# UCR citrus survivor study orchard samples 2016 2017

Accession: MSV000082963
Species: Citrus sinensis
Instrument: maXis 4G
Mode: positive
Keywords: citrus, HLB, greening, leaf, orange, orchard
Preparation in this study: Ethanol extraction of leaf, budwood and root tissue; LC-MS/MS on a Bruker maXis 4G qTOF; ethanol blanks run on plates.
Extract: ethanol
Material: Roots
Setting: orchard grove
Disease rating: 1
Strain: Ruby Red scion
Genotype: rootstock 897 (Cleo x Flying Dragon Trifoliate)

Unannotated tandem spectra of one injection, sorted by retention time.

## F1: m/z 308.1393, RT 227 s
# mz	INTENSITY
120.0448	100
191.0806	54
308.1420	52
92.0517	15
267.0626	15
192.0801	14
246.0816	12
171.0881	11
233.9595	10
302.0870	10
261.1021	10
197.0104	9
167.0405	9
276.2256	9

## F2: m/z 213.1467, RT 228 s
# mz	INTENSITY
213.1446	100
195.1417	7
149.9358	6
83.0206	6
107.0658	5
84.9607	4
125.9868	4
172.9551	4
187.0397	3

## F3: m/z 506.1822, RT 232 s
# mz	INTENSITY
245.0808	100
203.0698	18
246.0821	12
267.0674	8
262.1080	6
187.0365	5
212.0450	4
227.0707	4
230.0547	3
367.1800	3
272.9644	3
204.0730	2
503.3403	2
263.0917	2

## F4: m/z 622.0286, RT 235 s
# mz	INTENSITY
622.0285	100
620.2822	10
273.0588	8
540.0021	7
331.9590	7
393.9688	6
580.1427	6
477.9825	5
547.2648	5
354.0976	5
451.2121	5
308.1050	5
620.2236	5
219.0151	5

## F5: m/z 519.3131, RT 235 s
# mz	INTENSITY
519.3159	100
517.3027	14
499.3411	4
498.4940	4
274.0716	4
75.0431	2
500.3463	2
507.9941	2
260.0582	2
302.0659	2
117.0930	2
458.8445	2
501.3586	2
356.0989	2

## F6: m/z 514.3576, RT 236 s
# mz	INTENSITY
115.0735	100
514.3594	45
363.2386	33
497.3435	29
191.1258	26
421.2703	25
173.1180	24
247.1521	21
187.1086	19
75.0461	17
264.1248	15
276.0453	15
512.2978	15
498.3334	15

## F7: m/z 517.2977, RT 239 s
# mz	INTENSITY
517.2986	100
115.0764	4
497.3293	3
173.1158	3
191.1280	3
274.0663	3
514.3523	2
313.0544	2
249.1751	2
305.1920	2
515.3489	2
287.1785	2
403.2696	2
247.1502	2

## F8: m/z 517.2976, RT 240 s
# mz	INTENSITY
517.2983	100
115.0740	4
173.1178	3
189.1134	3
514.3483	2
231.1578	2
499.3253	2
497.3302	2
479.3138	2
507.4944	2
197.0832	1
287.1807	1
325.0520	1
453.6526	1

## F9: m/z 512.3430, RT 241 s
# mz	INTENSITY
262.1379	100
115.0759	86
244.1354	75
512.3378	73
188.0686	40
131.0720	31
247.1535	24
277.1155	23
510.2012	23
199.1072	21
173.1250	20
263.1444	20
419.2742	20
245.1408	19

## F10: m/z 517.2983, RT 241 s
# mz	INTENSITY
517.2993	100
515.2925	2
229.0600	2
514.3510	2
505.0750	2
173.1173	2
247.1505	2
308.2072	2
363.2413	2
451.4747	2
515.2219	2
175.1293	2
443.1990	2
115.0723	2

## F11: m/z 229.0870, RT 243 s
# mz	INTENSITY
229.0870	100
181.9509	20
175.0370	16
150.0639	12
147.0402	11
155.0665	10
174.0946	10
153.9606	8
175.0958	8
106.0334	8
169.0627	8
163.9363	7
173.0959	7
204.9697	7

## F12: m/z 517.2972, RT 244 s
# mz	INTENSITY
517.2999	100
515.2798	20
180.0703	4
337.1096	4
365.1340	4
317.0622	3
474.7041	3
256.0963	3
173.1160	3
269.1303	3
403.4730	3
479.8710	3
177.0396	3
75.0428	2
